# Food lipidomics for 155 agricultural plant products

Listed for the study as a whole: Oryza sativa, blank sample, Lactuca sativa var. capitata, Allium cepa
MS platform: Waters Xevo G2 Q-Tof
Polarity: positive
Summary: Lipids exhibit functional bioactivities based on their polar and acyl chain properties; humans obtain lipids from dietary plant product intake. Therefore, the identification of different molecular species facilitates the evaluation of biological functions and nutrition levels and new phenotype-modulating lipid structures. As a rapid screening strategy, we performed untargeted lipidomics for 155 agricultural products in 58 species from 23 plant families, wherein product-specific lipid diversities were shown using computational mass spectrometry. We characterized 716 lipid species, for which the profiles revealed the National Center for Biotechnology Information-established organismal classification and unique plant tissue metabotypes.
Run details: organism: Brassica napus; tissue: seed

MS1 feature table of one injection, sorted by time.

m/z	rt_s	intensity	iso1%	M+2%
277.1255	22	1.1e3	-	-
435.2755	22	3.6e2	-	-
265.2005	23	1.9e3	-	-
291.1105	23	1.2e3	-	-
223.1734	23	6.1e2	-	-
241.1469	23	4.9e2	-	-
147.9839	23	3.5e2	-	-
244.1911	23	1.5e3	-	-
171.1296	23	1.2e3	-	-
290.1051	23	7.2e2	-	-
173.1208	23	5.5e2	-	-
214.1791	23	5.5e2	-	-
293.1770	23	7.5e2	-	-
241.1754	23	4.8e2	-	-
282.2254	24	7.0e2	-	-
163.0784	24	4.8e2	-	-
105.9516	24	4.1e2	-	-
258.1158	24	4.0e2	-	-
169.1262	24	4.2e2	-	-
169.0871	24	3.7e2	-	-
311.1748	24	6.0e2	-	-
205.1382	24	4.3e2	-	-
211.1391	25	4.2e2	-	-
133.1013	25	5.2e2	-	-
156.1122	25	4.5e2	-	-
253.1828	25	3.9e2	-	-
215.0247	25	3.3e2	-	-
342.1871	25	3.2e2	-	-
103.9562	25	1.7e3	-	-
244.1862	25	7.4e2	-	-
119.0867	25	6.5e2	-	-
139.0477	25	3.3e2	-	-
193.1474	26	5.8e2	-	-
307.1953	26	4.4e2	-	-
239.1674	26	3.3e2	-	-
211.1670	26	7.2e2	-	-
150.0256	26	5.0e2	-	-
182.9876	26	3.4e2	-	-
267.1563	26	6.8e2	-	-
235.1914	27	4.8e2	-	-
221.1557	27	3.3e2	-	-
145.9857	27	8.7e2	-	-
279.1576	27	5.3e2	-	-
418.2342	27	3.7e2	-	-
229.1948	27	1.3e3	-	-
205.1449	27	6.7e2	-	-
199.1734	27	5.2e2	-	-
195.1196	27	4.6e2	-	-
227.1851	27	3.3e2	-	-
191.1661	27	8.7e2	-	-
253.1787	27	4.6e2	-	-
164.0119	27	3.6e2	-	-
178.0554	28	1.2e3	-	-
193.1406	28	5.5e2	-	-
291.1917	28	5.4e2	-	-
193.1559	28	5.0e2	-	-
183.1392	28	3.3e2	-	-
151.0966	28	5.7e2	-	-
192.1687	28	4.5e2	-	-
192.1361	28	7.8e2	-	-
117.0921	28	3.7e2	-	-
191.1617	29	1.4e3	-	-
255.1537	29	7.4e2	-	-
145.9874	29	5.7e2	-	-
229.1997	29	6.5e2	-	-
192.1397	29	4.5e2	-	-
251.1658	29	4.5e2	-	-
114.0946	29	4.0e2	-	-
173.1565	29	3.6e2	-	-
237.1121	29	9.4e2	-	-
391.2814	30	9.4e2	-	-
167.1080	30	3.3e2	-	-
230.1765	30	4.5e2	-	-
207.1708	30	3.8e2	-	-
114.0892	30	3.3e2	-	-
187.1284	30	3.3e2	-	-
192.1714	30	3.3e2	-	-
150.0243	30	5.6e2	-	-
235.1799	30	4.3e2	-	-
215.0255	31	4.2e2	-	-
224.0982	31	3.4e2	-	-
196.9982	31	3.6e2	-	-
145.9842	31	8.7e2	-	-
193.1618	31	5.6e2	-	-
391.2886	31	5.0e2	-	-
190.9581	32	1.8e3	-	-
279.1589	32	7.1e2	-	-
207.1769	32	3.6e2	-	-
158.1537	32	5.3e2	-	-
119.0896	32	5.8e2	-	-
251.1853	33	1.2e3	-	-
114.0923	33	4.2e2	-	-
237.1840	33	3.8e2	-	-
235.1659	33	3.4e2	-	-
249.2084	33	8.1e2	-	-
156.1171	33	4.9e2	-	-
267.1512	33	3.9e2	-	-
193.1588	33	3.8e2	-	-
129.1036	33	1.1e3	-	-
253.1797	34	4.7e2	-	-
